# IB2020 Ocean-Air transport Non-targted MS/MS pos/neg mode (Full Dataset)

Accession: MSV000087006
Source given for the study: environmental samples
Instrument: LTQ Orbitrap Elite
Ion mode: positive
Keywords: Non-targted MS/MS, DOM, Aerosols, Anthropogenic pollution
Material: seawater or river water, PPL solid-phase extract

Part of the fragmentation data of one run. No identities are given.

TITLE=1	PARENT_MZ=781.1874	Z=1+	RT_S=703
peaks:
> 59.0717 ... 640
> 94.9467 ... 777
> 95.0558 ... 999
> 141.8321 ... 837
> 216.9124 ... 701
> 239.2914 ... 762
> 517.4384 ... 747
> 555.3251 ... 737
> 614.1151 ... 851
> 759.8456 ... 768

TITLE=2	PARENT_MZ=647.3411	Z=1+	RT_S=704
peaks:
> 407.2479 ... 11
> 421.2671 ... 18
> 517.3797 ... 8
> 527.3923 ... 31
> 560.4199 ... 7
> 629.4368 ... 6
> 647.3387 ... 999

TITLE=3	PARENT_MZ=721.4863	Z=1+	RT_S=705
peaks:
> 211.2060 ... 35
> 285.2423 ... 46
> 347.2912 ... 78
> 397.2728 ... 999
> 467.2585 ... 103
> 469.2744 ... 427
> 493.2754 ... 180
> 721.4864 ... 685

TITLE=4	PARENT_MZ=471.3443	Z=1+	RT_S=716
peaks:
> 148.8633 ... 19
> 172.1639 ... 21
> 216.1302 ... 21
> 217.8856 ... 20
> 228.2006 ... 21
> 358.0168 ... 24
> 385.1710 ... 21
> 386.1799 ... 265
> 413.2043 ... 40
> 471.3387 ... 999

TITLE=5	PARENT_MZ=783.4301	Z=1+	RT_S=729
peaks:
> 270.9851 ... 88
> 273.1792 ... 88
> 329.0260 ... 55
> 555.2187 ... 999
> 556.2221 ... 115
> 783.4258 ... 498

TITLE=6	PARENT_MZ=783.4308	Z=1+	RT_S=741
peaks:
> 270.9847 ... 105
> 273.1790 ... 88
> 288.9964 ... 30
> 329.0261 ... 68
> 555.2184 ... 999
> 556.2203 ... 92
> 783.4257 ... 422

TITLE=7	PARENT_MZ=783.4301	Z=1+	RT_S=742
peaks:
> 270.9850 ... 102
> 273.1790 ... 81
> 329.0267 ... 55
> 555.2184 ... 999
> 556.2224 ... 93
> 783.4262 ... 522

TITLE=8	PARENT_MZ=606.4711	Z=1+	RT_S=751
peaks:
> 69.0665 ... 52
> 73.0798 ... 50
> 81.9136 ... 51
> 99.0693 ... 45
> 199.8906 ... 53
> 334.2376 ... 320
> 348.2497 ... 999
> 352.2500 ... 137
> 412.8961 ... 74
> 556.3691 ... 49

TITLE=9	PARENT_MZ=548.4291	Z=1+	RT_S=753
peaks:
> 114.9322 ... 68
> 133.0025 ... 100
> 163.9875 ... 67
> 220.9136 ... 77
> 228.1727 ... 67
> 240.1437 ... 64
> 320.2184 ... 240
> 363.7908 ... 65
> 530.3906 ... 68
> 548.4308 ... 999

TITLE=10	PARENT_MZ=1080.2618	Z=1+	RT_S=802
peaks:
> 71.0496 ... 54
> 221.8144 ... 60
> 275.1005 ... 56
> 366.0602 ... 56
> 414.2324 ... 65
> 599.0844 ... 58
> 635.5156 ... 60
> 781.6239 ... 58
> 804.5275 ... 62
> 1080.2606 ... 999

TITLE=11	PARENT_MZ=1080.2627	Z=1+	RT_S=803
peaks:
> 96.0741 ... 73
> 152.0251 ... 82
> 217.7679 ... 73
> 430.7232 ... 77
> 440.3038 ... 75
> 600.4762 ... 73
> 774.8708 ... 78
> 883.9067 ... 106
> 975.5431 ... 103
> 1080.2560 ... 999

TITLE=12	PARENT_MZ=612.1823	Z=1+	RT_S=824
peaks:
> 91.0568 ... 375
> 167.0546 ... 302
> 239.0942 ... 600
> 285.0092 ... 285
> 299.0602 ... 372
> 301.0578 ... 368
> 355.0680 ... 608
> 356.0677 ... 333
> 357.0666 ... 999
> 375.0749 ... 238

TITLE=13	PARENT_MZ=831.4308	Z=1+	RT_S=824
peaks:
> 81.9965 ... 44
> 257.3238 ... 42
> 270.9836 ... 179
> 321.1812 ... 95
> 329.0260 ... 145
> 453.2174 ... 74
> 555.2178 ... 999
> 579.3564 ... 79
> 603.2170 ... 545
> 831.4236 ... 685

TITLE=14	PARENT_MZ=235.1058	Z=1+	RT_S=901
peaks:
> 111.0531 ... 162
> 151.0383 ... 470
> 175.0752 ... 29
> 175.1110 ... 29
> 179.1058 ... 105
> 189.0910 ... 29
> 207.1005 ... 23
> 217.0842 ... 33
> 217.1208 ... 35
> 235.1048 ... 999
